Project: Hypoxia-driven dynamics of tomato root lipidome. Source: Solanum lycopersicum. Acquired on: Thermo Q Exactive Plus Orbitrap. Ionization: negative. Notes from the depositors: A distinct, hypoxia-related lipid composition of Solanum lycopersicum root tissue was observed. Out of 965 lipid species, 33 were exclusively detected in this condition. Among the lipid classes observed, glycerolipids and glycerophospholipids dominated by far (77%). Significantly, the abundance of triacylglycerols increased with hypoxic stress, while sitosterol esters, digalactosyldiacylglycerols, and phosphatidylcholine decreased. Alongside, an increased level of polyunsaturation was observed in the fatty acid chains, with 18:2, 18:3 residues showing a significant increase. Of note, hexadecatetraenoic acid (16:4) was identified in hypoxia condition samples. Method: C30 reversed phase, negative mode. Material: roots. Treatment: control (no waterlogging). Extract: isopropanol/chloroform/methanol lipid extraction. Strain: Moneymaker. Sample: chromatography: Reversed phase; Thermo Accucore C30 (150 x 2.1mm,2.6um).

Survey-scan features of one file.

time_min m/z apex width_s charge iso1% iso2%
0.29 226.9783 7.0e4 4 - - -
0.29 213.1128 6.9e4 5 - - -
0.29 146.0529 6.6e4 4 - - -
0.29 231.8847 6.5e4 4 - - -
0.29 119.0337 6.3e4 5 - - -
0.29 115.0025 5.9e4 5 - - -
0.29 153.8676 5.3e4 4 - - -
0.29 229.1444 5.1e4 6 - - -
0.29 329.8464 5.0e4 5 - - -
0.29 114.0184 4.9e4 5 - - -
0.29 100.9656 4.8e4 4 - - -
0.34 304.8987 1.1e5 32 - - -
0.34 115.9157 9.8e4 13 - - -
0.34 417.8761 8.7e4 20 1 38 -
0.34 201.8586 7.8e4 42 - - -
0.36 244.8487 9.7e4 42 - - -
0.37 160.9346 1.2e5 41 - - -
0.37 115.9605 7.3e4 3 - - -
0.37 289.8467 6.6e4 23 - - -
0.38 301.9042 5.5e4 29 - - -
0.40 144.9175 5.3e4 10 - - -
0.46 112.9978 5.2e4 10 - - -
0.48 115.9154 8.9e4 6 - - -
0.48 115.9158 7.1e4 3 - - -
0.50 115.8783 7.2e4 10 - - -
0.50 144.9284 6.3e4 10 - - -
0.55 115.9150 7.7e4 4 - - -
0.55 106.0397 6.4e4 5 - - -
0.58 100.9246 3.7e5 14 - - -
0.58 115.9153 9.2e4 14 - - -
0.59 158.8921 4.9e4 9 - - -
0.67 144.8647 5.5e4 16 - - -
0.70 112.9978 5.4e4 14 - - -
0.70 158.8922 4.9e4 6 - - -
0.72 193.9308 5.9e4 9 - - -
0.72 287.9038 5.5e4 44 - - -
0.73 144.9787 5.9e4 9 - - -
0.75 117.9350 3.7e5 11 - - -
0.75 117.9238 1.1e5 20 - - -
0.75 151.9879 1.0e5 16 - - -
0.75 115.9608 7.9e4 5 - - -
0.76 144.9802 5.1e4 7 - - -
0.78 340.8599 9.2e4 17 - - -
0.78 129.9352 8.6e4 21 - - -
0.78 490.7862 5.7e4 13 - - -
0.78 106.9171 5.1e4 14 - - -
0.79 341.8575 2.1e5 15 - - -
0.79 196.9213 1.2e5 13 - - -
0.79 343.8524 7.5e4 16 - - -
0.80 146.9222 3.4e5 13 1 19 57
0.80 342.8553 2.6e5 15 - - -
0.80 147.9202 2.3e5 16 - - -
0.80 148.9380 1.1e5 13 - - -
0.80 115.9160 1.1e5 6 - - -
0.80 144.9169 7.8e4 7 - - -
0.80 332.8268 7.3e4 20 - - -
0.81 100.9246 3.9e5 6 - - -
0.81 131.9145 3.2e5 14 - - -
0.83 102.9306 1.1e5 12 - - -
0.85 113.0225 4.5e5 14 - - -
0.85 173.8683 1.5e5 10 - - -
0.85 251.8854 1.4e5 12 - - -
0.85 175.8654 1.2e5 8 - - -
0.85 129.8781 1.0e5 9 - - -
0.88 302.7464 5.1e5 6 - - -
0.88 374.9070 5.0e5 6 - - -
0.88 111.0075 4.3e5 13 - - -
0.88 306.8301 4.1e5 6 - - -
0.88 396.8259 3.5e5 6 - - -
0.88 330.8358 3.4e5 8 - - -
0.88 232.8969 3.3e5 8 - - -
0.88 127.0365 3.3e5 11 - - -
0.88 344.8207 3.3e5 6 - - -
0.88 145.0132 3.2e5 13 - - -
0.88 469.1933 2.9e5 14 - - -
0.88 400.9095 2.9e5 9 - - -
0.88 134.8638 2.8e5 9 - - -
0.88 384.9359 2.5e5 6 - - -
0.88 358.1301 2.4e5 11 - - -
0.88 392.8780 2.3e5 6 - - -
0.88 398.8231 2.2e5 6 - - -
0.88 129.9746 2.2e5 8 - - -
0.88 178.8857 2.1e5 9 - - -
0.88 464.8133 2.0e5 6 - - -
0.88 312.7754 1.9e5 6 - - -
0.88 374.1248 1.9e5 13 - - -
0.88 370.7338 1.8e5 6 - - -
0.88 162.8415 1.8e5 8 - - -
0.88 212.9206 1.8e5 11 - - -
0.88 184.8309 1.7e5 6 - - -
0.88 136.8620 1.6e5 8 - - -
0.88 431.1927 1.5e5 11 - - -
0.88 202.8917 9.5e4 9 - - -
0.91 157.0497 5.5e5 13 - - -
0.91 338.8672 5.4e5 9 - - -
0.91 362.7917 5.3e5 6 - - -
0.91 356.8466 5.3e5 6 - - -
0.91 270.8799 5.2e5 11 - - -
0.91 112.8946 5.2e5 9 - - -
0.91 112.9884 5.1e5 14 - - -
0.91 364.0963 5.0e5 6 - - -
0.91 132.8667 4.8e5 9 - - -
0.91 328.8387 4.8e5 8 - - -
0.91 119.9458 4.8e5 6 - - -
0.91 352.7630 4.4e5 6 - - -
0.91 163.8394 4.4e5 9 - - -
0.91 360.7946 4.4e5 6 - - -
0.91 312.0954 4.0e5 6 - - -
0.91 382.8492 4.0e5 8 - - -
0.91 354.7599 4.0e5 6 - - -
0.91 113.0239 3.9e5 9 - - -
0.91 238.8422 3.9e5 6 - - -
0.91 310.7783 3.7e5 6 - - -
0.91 355.1028 3.7e5 8 - - -
0.91 288.7696 3.7e5 6 - - -
0.91 320.8068 3.6e5 8 - - -
0.91 358.7081 3.6e5 6 - - -
0.91 318.8096 3.6e5 8 - - -
0.91 215.0326 3.4e5 9 - - -
0.91 298.7522 3.4e5 6 - - -
0.91 308.7810 3.4e5 6 - - -
0.91 348.1012 3.4e5 9 - - -
0.91 360.7052 3.4e5 6 - - -
0.91 260.8511 3.4e5 8 - - -
0.91 385.1145 3.3e5 9 - - -
0.91 242.7903 3.2e5 8 - - -
0.91 242.0249 3.1e5 9 - - -
0.91 391.0808 3.1e5 6 - - -
0.91 459.1644 3.1e5 6 - - -
0.91 348.8962 3.0e5 9 - - -
0.91 188.9148 3.0e5 8 - - -
0.91 170.8539 2.9e5 8 - - -
0.91 386.7972 2.8e5 8 - - -
0.91 240.7932 2.8e5 6 - - -
0.91 388.7944 2.8e5 8 - - -
0.91 137.0345 2.8e5 13 - - -
0.91 350.7658 2.8e5 6 - - -
0.91 406.8550 2.6e5 8 - - -
0.91 421.0913 2.6e5 6 - - -
0.91 250.8221 2.5e5 8 - - -
0.91 458.8684 2.5e5 6 - - -
0.91 302.0668 2.5e5 6 - - -
0.91 340.8646 2.4e5 8 - - -
0.91 272.8773 2.4e5 8 - - -
0.91 436.7243 2.4e5 6 - - -
0.91 250.0569 2.3e5 11 - - -
0.91 358.0831 2.2e5 8 - - -
0.91 252.8193 2.1e5 6 - - -
0.91 213.9635 2.1e5 8 - - -
0.91 225.0615 2.0e5 14 - - -
0.91 378.7654 2.0e5 6 - - -
0.91 248.8713 2.0e5 8 - - -
0.91 316.8590 2.0e5 6 - - -
0.91 348.0542 1.9e5 8 - - -
0.91 304.7435 1.9e5 6 - - -
0.91 182.8338 1.9e5 6 - - -
0.91 376.7685 1.8e5 6 - - -
0.91 112.9788 1.7e5 14 - - -
0.91 450.8363 1.7e5 6 - - -
0.91 374.8172 1.7e5 6 - - -
0.91 456.7822 1.7e5 6 - - -
0.91 121.9428 1.7e5 6 - - -
0.91 143.0339 1.6e5 18 - - -
0.91 304.0647 1.6e5 13 - - -
0.91 167.8335 1.6e5 8 - - -
0.91 313.1288 1.6e5 11 - - -
0.91 369.1325 1.5e5 6 - - -
0.91 237.0253 1.5e5 6 - - -
0.91 408.8521 1.3e5 6 - - -
0.91 179.0553 1.3e5 17 - - -
0.91 416.8837 1.3e5 8 - - -
0.91 204.0510 1.2e5 9 - - -
0.91 112.9774 1.1e5 9 - - -
0.91 397.1274 9.5e4 6 - - -
0.93 228.9935 3.1e5 13 - - -
0.93 164.8388 1.8e5 8 - - -
0.93 198.9446 1.4e5 8 - - -
0.96 280.9086 4.4e5 11 - - -
0.96 172.0243 3.8e5 11 - - -
0.96 365.1379 1.8e5 8 - - -
0.96 218.0305 1.6e5 6 - - -
0.96 115.0023 1.4e5 11 - - -
0.96 365.0184 1.3e5 13 - - -
0.99 130.9430 5.0e5 8 - - -
0.99 131.0338 4.3e5 16 - - -
0.99 181.0500 4.3e5 10 - - -
0.99 239.1056 4.1e5 6 - - -
0.99 112.9812 4.0e5 16 - - -
0.99 312.1246 4.0e5 13 - - -
0.99 301.0720 3.8e5 11 - - -
0.99 154.9178 3.7e5 6 - - -
0.99 213.0150 3.6e5 13 - - -
0.99 337.1510 3.4e5 14 - - -
0.99 278.0884 3.4e5 10 - - -
0.99 215.0922 3.4e5 10 - - -
0.99 327.1219 3.3e5 9 - - -
0.99 201.0764 3.3e5 11 - - -
0.99 203.0921 3.2e5 8 - - -
0.99 167.0342 3.2e5 10 - - -
0.99 189.0763 3.1e5 8 - - -
